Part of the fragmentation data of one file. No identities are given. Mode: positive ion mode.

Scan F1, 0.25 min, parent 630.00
# ProductMz | Abund
226.9957 | 551
244.0293 | 10000
369.1027 | 452
387.0976 | 515
391.0914 | 6172
484.0751 | 1979
612.0876 | 1119
613.0823 | 1742

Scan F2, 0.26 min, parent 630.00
# ProductMz | Abund
226.9951 | 551
244.0291 | 10000
369.1018 | 452
387.1001 | 517
391.0901 | 6167
484.0758 | 1973
612.0870 | 1124
613.0812 | 1743

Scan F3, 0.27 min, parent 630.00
# ProductMz | Abund
226.9952 | 552
244.0296 | 10000
369.1010 | 448
387.0995 | 518
391.0901 | 6172
484.0760 | 1970
612.0874 | 1122
613.0808 | 1738

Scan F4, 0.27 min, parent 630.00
# ProductMz | Abund
226.9928 | 555
244.0255 | 10000
244.9770 | 425
369.0997 | 450
387.0976 | 522
391.0875 | 6196
484.0742 | 1975
612.0837 | 1131
613.0769 | 1743

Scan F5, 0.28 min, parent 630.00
# ProductMz | Abund
226.9926 | 556
244.0263 | 10000
244.9748 | 426
369.0977 | 451
387.0968 | 522
391.0880 | 6206
484.0748 | 1984
612.0831 | 1129
613.0754 | 1746

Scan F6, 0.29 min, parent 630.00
# ProductMz | Abund
226.9936 | 555
244.0264 | 10000
244.9761 | 428
369.0980 | 451
387.0955 | 522
391.0890 | 6196
484.0744 | 1982
612.0833 | 1122
613.0756 | 1749

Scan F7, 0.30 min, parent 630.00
# ProductMz | Abund
226.9926 | 557
244.0261 | 10000
244.9759 | 428
369.0981 | 451
387.0967 | 523
391.0884 | 6191
484.0734 | 1974
612.0833 | 1125
613.0754 | 1752

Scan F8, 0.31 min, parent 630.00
# ProductMz | Abund
226.9933 | 560
244.0266 | 10000
244.9761 | 431
369.0977 | 454
387.0968 | 524
391.0880 | 6211
484.0742 | 1976
612.0844 | 1120
613.0765 | 1754

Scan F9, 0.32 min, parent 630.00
# ProductMz | Abund
226.9942 | 559
244.0271 | 10000
244.9767 | 430
369.0979 | 454
387.0965 | 525
391.0872 | 6216
484.0743 | 1981
612.0851 | 1118
613.0775 | 1750

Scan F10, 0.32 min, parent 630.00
# ProductMz | Abund
226.9932 | 557
244.0258 | 10000
244.9758 | 428
369.0966 | 455
387.0948 | 525
391.0869 | 6201
484.0734 | 1976
612.0837 | 1116
613.0761 | 1740

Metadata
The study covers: Serratia, Stenotrophomonas, Pantoea, Xenorhabdus
Mass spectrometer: LTQ Velos
Material: bacterial culture extract
Data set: desferrioxamine of bacteria from insects feed in cycads
Repository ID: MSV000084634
